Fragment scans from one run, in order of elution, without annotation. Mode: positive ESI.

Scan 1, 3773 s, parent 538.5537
<moz>503.504 520.547 521.503 485.460 270.297 167.183 123.064 464.544 239.302 267.253</moz>
<height>1.000 0.490 0.425 0.108 0.060 0.049 0.048 0.045 0.027 0.024</height>

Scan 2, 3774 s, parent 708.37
<moz>663.497 690.743 689.794 351.419 691.621 673.745 652.676 607.400 672.889 494.591</moz>
<height>1.000 0.425 0.216 0.153 0.142 0.093 0.081 0.077 0.074 0.052</height>

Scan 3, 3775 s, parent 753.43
<moz>736.051 697.511 734.808 696.592 393.238 392.295 612.541 735.445 364.359 365.322</moz>
<height>1.000 0.572 0.506 0.481 0.401 0.345 0.219 0.191 0.186 0.142</height>

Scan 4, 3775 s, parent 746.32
<moz>184.073 185.077</moz>
<height>1.000 0.026</height>

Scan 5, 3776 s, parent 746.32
<moz>184.027 605.621 727.768 728.797 685.806 304.069 407.438 604.637 709.733 379.338</moz>
<height>1.000 0.508 0.481 0.315 0.097 0.059 0.059 0.055 0.048 0.044</height>

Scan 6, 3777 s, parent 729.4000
<moz>712.343 353.354 352.308 351.397 711.675 342.000 710.462 339.954 344.002 343.131</moz>
<height>1.000 0.913 0.575 0.513 0.509 0.283 0.227 0.083 0.078 0.076</height>

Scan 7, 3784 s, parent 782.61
<moz>392.326 391.473 764.735 641.644 420.334 393.004 364.281</moz>
<height>1.000 0.452 0.175 0.081 0.058 0.038 0.023</height>

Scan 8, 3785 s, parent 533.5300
<moz>533.524 123.117 109.101 515.518 137.133 151.148 113.060 95.085 155.107 111.117</moz>
<height>1.000 0.287 0.268 0.216 0.212 0.174 0.160 0.158 0.147 0.137</height>

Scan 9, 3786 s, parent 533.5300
<moz>515.546 309.302 323.367 295.270 497.539 365.372 337.355 393.389 281.224 351.380</moz>
<height>1.000 0.121 0.116 0.113 0.107 0.107 0.105 0.105 0.102 0.098</height>

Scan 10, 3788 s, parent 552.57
<moz>535.535 534.701 496.303 517.653 296.289 285.275 284.290 286.356 268.294 533.612</moz>
<height>1.000 0.634 0.321 0.167 0.114 0.107 0.081 0.052 0.047 0.041</height>

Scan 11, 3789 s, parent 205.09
<moz>135.117 149.133 205.088 149.060 121.101 177.090 163.077</moz>
<height>1.000 0.939 0.662 0.643 0.554 0.396 0.342</height>

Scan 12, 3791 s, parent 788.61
<moz>184.053 647.631 603.567 770.816 750.698 368.374 749.659 769.828 369.364 751.703</moz>
<height>1.000 0.487 0.370 0.150 0.129 0.113 0.102 0.071 0.052 0.047</height>

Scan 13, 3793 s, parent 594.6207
<moz>576.703 577.637 295.364 323.344 338.388 310.350 267.286</moz>
<height>1.000 0.332 0.114 0.068 0.063 0.062 0.058</height>

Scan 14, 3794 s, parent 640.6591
<moz>640.660 296.331 482.493 468.477 496.509 510.524 524.540 622.650 538.555 552.571</moz>
<height>1.000 0.710 0.479 0.455 0.454 0.432 0.420 0.412 0.401 0.287</height>

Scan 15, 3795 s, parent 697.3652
<moz>641.633 311.342 323.349 679.714 680.426 678.738 339.968 305.312 312.331 640.755</moz>
<height>1.000 0.875 0.799 0.778 0.598 0.333 0.257 0.176 0.154 0.125</height>

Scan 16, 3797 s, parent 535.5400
<moz>517.608 499.566 477.571 518.478 493.561 475.577 516.821 479.512 451.511 503.493</moz>
<height>1.000 0.179 0.101 0.092 0.083 0.080 0.077 0.063 0.052 0.051</height>

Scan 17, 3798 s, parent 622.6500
<moz>604.722 605.684 603.931 586.771 338.397 576.658 354.430 566.485 564.771 587.738</moz>
<height>1.000 0.275 0.056 0.038 0.029 0.029 0.027 0.027 0.021 0.021</height>

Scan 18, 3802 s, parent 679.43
<moz>623.345 567.304 661.719 660.725 662.702 624.103 511.311</moz>
<height>1.000 0.342 0.173 0.058 0.036 0.036 0.031</height>

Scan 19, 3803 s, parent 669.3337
<moz>612.487 613.481 650.687 651.651 295.261 652.315 339.979 611.608 556.422 356.367</moz>
<height>1.000 0.805 0.794 0.749 0.463 0.457 0.144 0.140 0.112 0.110</height>

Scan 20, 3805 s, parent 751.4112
<moz>734.434 733.787 339.981 377.355 695.609 608.261 371.038 622.304 650.377 580.209</moz>
<height>1.000 0.239 0.221 0.147 0.089 0.089 0.079 0.078 0.074 0.071</height>

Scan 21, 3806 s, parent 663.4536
<moz>495.266 551.329 607.391 439.203 663.455</moz>
<height>1.000 0.786 0.270 0.129 0.054</height>

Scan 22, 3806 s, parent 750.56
<moz>371.047 184.073 372.050 185.077 387.288 361.275 518.564 186.077 105.021 109.101</moz>
<height>1.000 0.892 0.357 0.187 0.114 0.074 0.059 0.044 0.041 0.040</height>

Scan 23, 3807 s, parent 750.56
<moz>370.992 732.667 372.068 390.250 733.695 364.282 184.129 694.613 731.760 361.303</moz>
<height>1.000 0.468 0.346 0.210 0.207 0.190 0.173 0.151 0.149 0.110</height>

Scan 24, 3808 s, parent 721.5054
<moz>703.710 184.050 686.752 704.701 702.791 665.598 661.709 660.738 663.803 647.660</moz>
<height>1.000 0.903 0.653 0.634 0.582 0.575 0.274 0.189 0.188 0.163</height>

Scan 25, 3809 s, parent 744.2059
<moz>281.051 299.062 341.018 149.045 359.029 415.037 221.085 355.070 225.043 344.977</moz>
<height>1.000 0.832 0.752 0.692 0.684 0.604 0.501 0.474 0.324 0.213</height>

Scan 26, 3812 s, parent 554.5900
<moz>537.575 201.126 536.728 519.587 173.051 255.269 535.761 501.561 499.398 309.284</moz>
<height>1.000 0.665 0.433 0.336 0.178 0.166 0.152 0.121 0.112 0.094</height>

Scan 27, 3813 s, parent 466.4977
<moz>298.282 448.468</moz>
<height>1.000 0.942</height>

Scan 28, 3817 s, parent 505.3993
<moz>487.582 488.515 151.194 469.520 421.459 449.412 193.196 337.366 323.384 447.444</moz>
<height>1.000 0.244 0.145 0.100 0.097 0.086 0.068 0.065 0.063 0.055</height>

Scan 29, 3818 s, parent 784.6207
<moz>395.352 339.289 390.277 184.073 367.321 421.368 393.336 313.274 446.339 311.258</moz>
<height>1.000 0.438 0.154 0.153 0.137 0.113 0.107 0.083 0.083 0.066</height>

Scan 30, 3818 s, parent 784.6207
<moz>390.303 446.356 395.388 766.726 643.650 418.319 392.271 472.412 364.275 474.378</moz>
<height>1.000 0.517 0.295 0.256 0.209 0.154 0.135 0.120 0.107 0.093</height>

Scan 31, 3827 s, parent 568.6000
<moz>568.602 268.272 267.268 296.331 549.580 269.275 550.589 300.326 298.310 312.326</moz>
<height>1.000 0.544 0.486 0.123 0.092 0.085 0.058 0.056 0.029 0.029</height>

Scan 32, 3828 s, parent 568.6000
<moz>268.282 549.645 550.659 300.355 301.357 532.701 269.249 296.366 299.327 298.336</moz>
<height>1.000 0.238 0.235 0.199 0.179 0.148 0.137 0.123 0.066 0.061</height>

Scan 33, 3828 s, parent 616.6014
<moz>598.671 264.287 250.277 586.630 597.862 282.308 268.289 599.602</moz>
<height>1.000 0.388 0.348 0.169 0.067 0.036 0.033 0.028</height>

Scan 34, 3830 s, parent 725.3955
<moz>351.344 708.173 333.360 339.982 706.658 669.601 352.112</moz>
<height>1.000 0.591 0.229 0.213 0.122 0.073 0.027</height>

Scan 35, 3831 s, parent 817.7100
<moz>184.068 799.805 185.053 186.047</moz>
<height>1.000 0.330 0.279 0.089</height>

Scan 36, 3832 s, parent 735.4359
<moz>594.613 379.331 717.810 184.025 718.575 361.358 716.684 322.003 593.645 365.411</moz>
<height>1.000 0.726 0.315 0.296 0.264 0.227 0.195 0.164 0.163 0.043</height>

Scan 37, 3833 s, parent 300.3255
<moz>282.322 283.101</moz>
<height>1.000 0.023</height>

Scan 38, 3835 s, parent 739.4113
<moz>365.350 722.411 347.339 721.769 339.987 370.387 720.780 683.594 337.396 593.698</moz>
<height>1.000 0.346 0.292 0.231 0.217 0.132 0.125 0.079 0.076 0.044</height>

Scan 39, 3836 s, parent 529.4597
<moz>165.055 221.117 259.169 204.138 147.044 203.107 175.112 205.142 485.455 135.080</moz>
<height>1.000 0.639 0.430 0.306 0.256 0.241 0.110 0.076 0.058 0.037</height>

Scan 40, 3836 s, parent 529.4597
<moz>259.173 473.381 221.113 277.185 485.498 203.109 204.170 175.115 484.464 165.079</moz>
<height>1.000 0.503 0.111 0.070 0.060 0.053 0.037 0.030 0.030 0.029</height>

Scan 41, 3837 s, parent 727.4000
<moz>709.723 351.383 710.490 708.889 353.359 669.769 580.687 342.018 671.572 670.594</moz>
<height>1.000 0.866 0.696 0.620 0.326 0.254 0.229 0.218 0.212 0.203</height>

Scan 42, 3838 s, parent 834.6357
<moz>361.273 474.370 376.393 203.179 184.073 119.085 133.101 269.226 129.055 95.085</moz>
<height>1.000 0.454 0.290 0.181 0.179 0.132 0.099 0.097 0.095 0.094</height>

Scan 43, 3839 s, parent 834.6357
<moz>474.345 816.631 361.272 693.604 805.395</moz>
<height>1.000 0.138 0.137 0.038 0.037</height>

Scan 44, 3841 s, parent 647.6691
<moz>629.655 611.717 591.557 193.173 151.098 630.668 289.225 179.202 601.698 137.099</moz>
<height>1.000 0.237 0.215 0.187 0.178 0.160 0.089 0.081 0.070 0.065</height>

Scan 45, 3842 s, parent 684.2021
<moz>341.018 359.028 355.070 221.084 429.088 149.045 225.043 285.009 281.051 400.985</moz>
<height>1.000 0.855 0.716 0.485 0.417 0.319 0.311 0.188 0.187 0.176</height>

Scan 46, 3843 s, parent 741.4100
<moz>365.320 723.839 724.472 367.341 467.394 366.354 722.781 468.373 347.362 341.954</moz>
<height>1.000 1.000 0.643 0.595 0.595 0.492 0.455 0.404 0.256 0.207</height>

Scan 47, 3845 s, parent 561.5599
<moz>109.101 123.117 137.133 95.085 97.101 151.148 111.117 183.138 165.164 543.550</moz>
<height>1.000 0.960 0.922 0.631 0.549 0.527 0.510 0.433 0.399 0.352</height>

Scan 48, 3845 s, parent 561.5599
<moz>543.601 477.491 393.355 435.429 421.430 463.527 525.594 379.406 449.477 365.372</moz>
<height>1.000 0.150 0.134 0.127 0.120 0.113 0.111 0.104 0.094 0.094</height>

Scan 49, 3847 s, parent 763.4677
<moz>407.408 389.392 746.334 321.991 744.893 183.985</moz>
<height>1.000 0.446 0.308 0.210 0.042 0.029</height>

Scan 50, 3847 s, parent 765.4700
<moz>407.323 409.405 748.553 408.396 389.446 391.476 747.780 746.841 390.416 709.677</moz>
<height>1.000 0.961 0.653 0.510 0.463 0.360 0.333 0.244 0.232 0.206</height>

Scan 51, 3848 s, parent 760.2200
<moz>184.073 281.051 299.062 149.045 417.035 221.084 341.018 283.048 355.070 359.028</moz>
<height>1.000 0.578 0.467 0.453 0.391 0.317 0.309 0.297 0.269 0.259</height>

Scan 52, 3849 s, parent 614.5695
<moz>551.616 579.501 341.302 596.611 597.506 313.264 550.587 558.409 595.667 371.396</moz>
<height>1.000 0.376 0.195 0.185 0.181 0.173 0.162 0.158 0.113 0.072</height>

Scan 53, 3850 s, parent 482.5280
<moz>465.552 352.437 296.356 300.331 226.263 268.312 170.174 354.439 314.349 463.775</moz>
<height>1.000 0.186 0.156 0.149 0.104 0.099 0.096 0.054 0.052 0.052</height>

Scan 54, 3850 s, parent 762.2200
<moz>184.073 149.045 283.048 301.059 281.051 361.026 299.062 417.035 343.016 221.084</moz>
<height>1.000 0.809 0.690 0.572 0.528 0.527 0.518 0.496 0.460 0.424</height>

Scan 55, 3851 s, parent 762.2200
<moz>507.093 505.081 283.026 280.999 506.086 431.081 282.031 433.088 284.028 432.096</moz>
<height>1.000 0.983 0.938 0.667 0.591 0.524 0.477 0.323 0.312 0.269</height>

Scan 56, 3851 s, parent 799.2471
<moz>184.073 185.077 125.000 264.269 265.270</moz>
<height>1.000 0.105 0.043 0.028 0.024</height>

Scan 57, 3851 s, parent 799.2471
<moz>739.532 781.754 184.020 780.797 658.732 740.584 657.647 615.625 741.705 711.724</moz>
<height>1.000 0.637 0.480 0.452 0.418 0.409 0.404 0.196 0.159 0.069</height>

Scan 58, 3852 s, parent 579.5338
<moz>239.213 267.250 561.651 560.636 562.592 137.113 249.251 123.104 221.247 165.180</moz>
<height>1.000 0.725 0.559 0.273 0.257 0.194 0.148 0.140 0.103 0.102</height>

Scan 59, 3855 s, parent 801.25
<moz>184.065 782.813 783.874 659.831 741.834 741.030 742.835 743.875 765.844 641.803</moz>
<height>1.000 0.709 0.444 0.367 0.237 0.179 0.145 0.099 0.084 0.075</height>

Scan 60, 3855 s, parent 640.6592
<moz>640.660 412.415 482.493 622.651 352.394 594.618 296.331 426.431 580.603 496.509</moz>
<height>1.000 0.520 0.400 0.260 0.250 0.188 0.163 0.138 0.138 0.129</height>

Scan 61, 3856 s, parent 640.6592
<moz>622.661 412.425 482.479 640.667 352.396 594.636 623.566 296.321 436.506 605.592</moz>
<height>1.000 0.323 0.250 0.210 0.164 0.124 0.115 0.093 0.089 0.087</height>

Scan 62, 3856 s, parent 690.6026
<moz>341.306 389.305 365.341 315.269 672.675 109.101 95.085 634.539 123.117 97.101</moz>
<height>1.000 0.588 0.536 0.327 0.322 0.293 0.271 0.223 0.220 0.201</height>

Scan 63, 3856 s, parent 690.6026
<moz>673.635 655.619 672.916 341.310 389.283 315.322 671.752 547.478</moz>
<height>1.000 0.247 0.240 0.178 0.115 0.050 0.031 0.025</height>

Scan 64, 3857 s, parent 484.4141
<moz>484.414 232.170 465.522</moz>
<height>1.000 0.645 0.016</height>

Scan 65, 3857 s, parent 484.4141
<moz>232.176 233.182 466.504 467.406</moz>
<height>1.000 0.155 0.124 0.095</height>

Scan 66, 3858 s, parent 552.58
<moz>534.553 535.597 296.368 496.342 439.499</moz>
<height>1.000 0.458 0.167 0.151 0.126</height>

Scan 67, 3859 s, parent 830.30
<moz>184.028 689.630 185.048 811.856 812.909 787.692 688.685 771.727 770.784 645.572</moz>
<height>1.000 0.537 0.239 0.137 0.116 0.113 0.089 0.072 0.064 0.063</height>

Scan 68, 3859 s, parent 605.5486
<moz>605.554 95.085 109.101 97.101 123.117 121.101 111.117 135.117 265.252 137.132</moz>
<height>1.000 0.501 0.400 0.294 0.236 0.176 0.172 0.158 0.146 0.107</height>

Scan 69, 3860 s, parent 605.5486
<moz>587.627 265.221 293.279 267.261 341.296 586.603 321.274 531.519 549.473 569.736</moz>
<height>1.000 0.974 0.405 0.323 0.313 0.235 0.228 0.217 0.164 0.131</height>

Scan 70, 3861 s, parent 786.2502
<moz>645.661 393.306 767.729 392.311 184.021 394.326 768.758 475.384 391.281 644.755</moz>
<height>1.000 0.326 0.312 0.293 0.188 0.129 0.121 0.108 0.078 0.075</height>

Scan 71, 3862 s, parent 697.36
<moz>323.273 679.656 680.346 311.368 339.940 678.722 641.492 305.284 640.600 639.617</moz>
<height>1.000 0.771 0.674 0.292 0.284 0.273 0.208 0.173 0.127 0.092</height>

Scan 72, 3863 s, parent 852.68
<moz>184.033 711.677 834.863 793.671 835.567 792.787 482.696 566.580 833.747 809.748</moz>
<height>1.000 0.173 0.088 0.055 0.050 0.043 0.041 0.032 0.022 0.021</height>

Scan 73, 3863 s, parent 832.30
<moz>184.073 311.294 789.579 185.077 164.008 186.078 691.598 669.618 120.965 95.085</moz>
<height>1.000 0.938 0.243 0.196 0.129 0.093 0.075 0.043 0.038 0.034</height>

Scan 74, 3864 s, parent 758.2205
<moz>281.051 299.062 341.018 415.037 149.045 359.029 355.070 221.085 225.043 429.088</moz>
<height>1.000 0.805 0.695 0.624 0.604 0.578 0.484 0.473 0.318 0.180</height>

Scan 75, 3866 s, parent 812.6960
<moz>184.073 207.998 420.355 421.358 264.269 605.549 419.350 95.085 227.127 109.101</moz>
<height>1.000 0.208 0.174 0.117 0.116 0.073 0.071 0.054 0.052 0.044</height>

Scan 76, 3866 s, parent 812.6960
<moz>794.650 671.657 632.607 511.387 393.305 627.524 777.798 392.294 650.582 394.295</moz>
<height>1.000 0.346 0.193 0.113 0.098 0.088 0.079 0.060 0.053 0.051</height>

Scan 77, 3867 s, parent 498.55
<moz>480.023 269.828 297.822 268.781 241.742 479.383 296.674</moz>
<height>1.000 0.200 0.179 0.119 0.105 0.094 0.080</height>

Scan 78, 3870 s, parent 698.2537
<moz>221.084 225.043 149.045 222.085 239.095 281.051 295.103 299.062 226.043 282.051</moz>
<height>1.000 0.666 0.542 0.398 0.351 0.340 0.271 0.252 0.234 0.225</height>

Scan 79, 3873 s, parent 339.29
<moz>265.263 247.284 121.127 135.101 149.144 81.113 109.069 97.084 321.288 163.120</moz>
<height>1.000 0.555 0.202 0.184 0.155 0.147 0.137 0.122 0.104 0.103</height>

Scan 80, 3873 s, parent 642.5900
<moz>624.674 625.570 607.618 537.466 470.552 369.352 383.276 469.534 355.373 341.262</moz>
<height>1.000 0.382 0.219 0.217 0.168 0.167 0.157 0.155 0.099 0.095</height>

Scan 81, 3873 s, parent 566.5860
<moz>267.268 566.584 548.576 300.326 282.316 239.237 295.300</moz>
<height>1.000 0.348 0.115 0.074 0.040 0.033 0.031</height>

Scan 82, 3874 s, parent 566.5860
<moz>267.292 548.658 549.591 300.339 547.643 282.302 531.614 452.511 295.330 298.326</moz>
<height>1.000 0.383 0.299 0.208 0.046 0.040 0.034 0.032 0.031 0.029</height>

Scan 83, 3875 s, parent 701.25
<moz>221.085 149.045 225.043 222.085 223.081 226.043 239.095 227.039 281.051 283.048</moz>
<height>1.000 0.735 0.641 0.616 0.490 0.365 0.359 0.332 0.277 0.264</height>

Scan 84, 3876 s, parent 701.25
<moz>684.038 371.096 221.028 370.105 296.161 372.118 297.076 295.060 223.061 222.072</moz>
<height>1.000 0.374 0.368 0.364 0.334 0.314 0.312 0.282 0.247 0.244</height>

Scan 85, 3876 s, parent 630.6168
<moz>612.649 264.297 600.672 282.318 366.398 613.438 408.408 264.951</moz>
<height>1.000 0.725 0.163 0.068 0.029 0.025 0.023 0.023</height>

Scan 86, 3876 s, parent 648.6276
<moz>631.699 632.680 367.233 339.412 557.543 613.768 575.607 593.560</moz>
<height>1.000 0.083 0.060 0.050 0.048 0.045 0.029 0.021</height>

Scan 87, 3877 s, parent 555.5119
<moz>201.106 173.091 537.566 538.524 243.234 219.106 145.092 202.132 158.120 499.425</moz>
<height>1.000 0.297 0.128 0.101 0.096 0.095 0.077 0.053 0.039 0.036</height>

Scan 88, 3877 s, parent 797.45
<moz>184.073 264.268 265.272 266.276 423.420 125.000 185.078 253.273 779.719 123.117</moz>
<height>1.000 0.290 0.250 0.079 0.063 0.043 0.037 0.035 0.034 0.031</height>

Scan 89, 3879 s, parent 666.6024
<moz>649.673 631.660 648.787 311.312 367.369 339.335 610.493 341.315 365.326 630.760</moz>
<height>1.000 0.891 0.645 0.644 0.563 0.514 0.189 0.097 0.089 0.080</height>

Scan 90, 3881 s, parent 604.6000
<moz>586.609 264.303 574.592 282.308 340.378 265.307</moz>
<height>1.000 0.798 0.149 0.064 0.053 0.039</height>

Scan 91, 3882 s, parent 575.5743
<moz>557.614 365.382 323.332 351.334 407.421 281.234 309.306 253.244 337.330 393.394</moz>
<height>1.000 0.143 0.138 0.120 0.117 0.115 0.115 0.113 0.112 0.105</height>

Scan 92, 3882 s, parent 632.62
<moz>265.272 264.269 282.279 283.283 266.275 252.269 253.272 613.611 95.085 614.615</moz>
<height>1.000 0.979 0.249 0.241 0.186 0.134 0.123 0.084 0.055 0.052</height>

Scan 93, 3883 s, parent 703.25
<moz>685.999 372.129 684.795 297.112 298.115 371.123 223.103 222.159 296.078 373.126</moz>
<height>1.000 0.316 0.293 0.291 0.217 0.217 0.213 0.190 0.184 0.163</height>

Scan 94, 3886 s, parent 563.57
<moz>545.579 527.526 544.621 191.195 149.080 307.302 151.090 289.320 521.542 177.215</moz>
<height>1.000 0.389 0.164 0.109 0.090 0.072 0.061 0.050 0.050 0.046</height>

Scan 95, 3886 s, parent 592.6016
<moz>592.601 564.607 574.594 265.253 295.300 123.117 95.085 109.101 97.101 137.132</moz>
<height>1.000 0.416 0.110 0.094 0.081 0.053 0.049 0.043 0.040 0.037</height>

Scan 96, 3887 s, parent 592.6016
<moz>575.585 574.591 564.642 557.681 560.682 536.601 565.703 265.307 534.615 556.591</moz>
<height>1.000 0.600 0.376 0.115 0.080 0.066 0.054 0.052 0.049 0.043</height>

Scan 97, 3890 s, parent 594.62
<moz>310.318 576.680 328.322 295.338 267.280 239.240 323.353 577.620 282.346 565.661</moz>
<height>1.000 0.661 0.382 0.216 0.202 0.117 0.116 0.080 0.049 0.040</height>

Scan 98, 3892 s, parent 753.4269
<moz>379.356 361.395 736.429 339.960 735.813 697.668 735.001</moz>
<height>1.000 0.341 0.302 0.204 0.090 0.061 0.028</height>

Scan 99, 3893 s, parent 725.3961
<moz>669.529 351.321 707.807 708.474 333.350 339.957 613.506 706.775 364.159</moz>
<height>1.000 0.354 0.197 0.154 0.104 0.100 0.091 0.038 0.025</height>

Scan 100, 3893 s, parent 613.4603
<moz>557.430 501.392 264.315 445.307 265.307 539.448 558.159 500.586</moz>
<height>1.000 0.271 0.165 0.040 0.036 0.027 0.026 0.022</height>

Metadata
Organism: Homo sapiens
MS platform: LTQ Orbitrap Velos
Method: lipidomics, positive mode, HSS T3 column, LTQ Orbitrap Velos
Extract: MPLEx chloroform phase (lipids)
Time: 48 h
Treatment: icMERS-CoV infection
Material: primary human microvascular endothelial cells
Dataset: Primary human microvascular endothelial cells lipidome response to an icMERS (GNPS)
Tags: omics, lipidomics, MERS-CoV
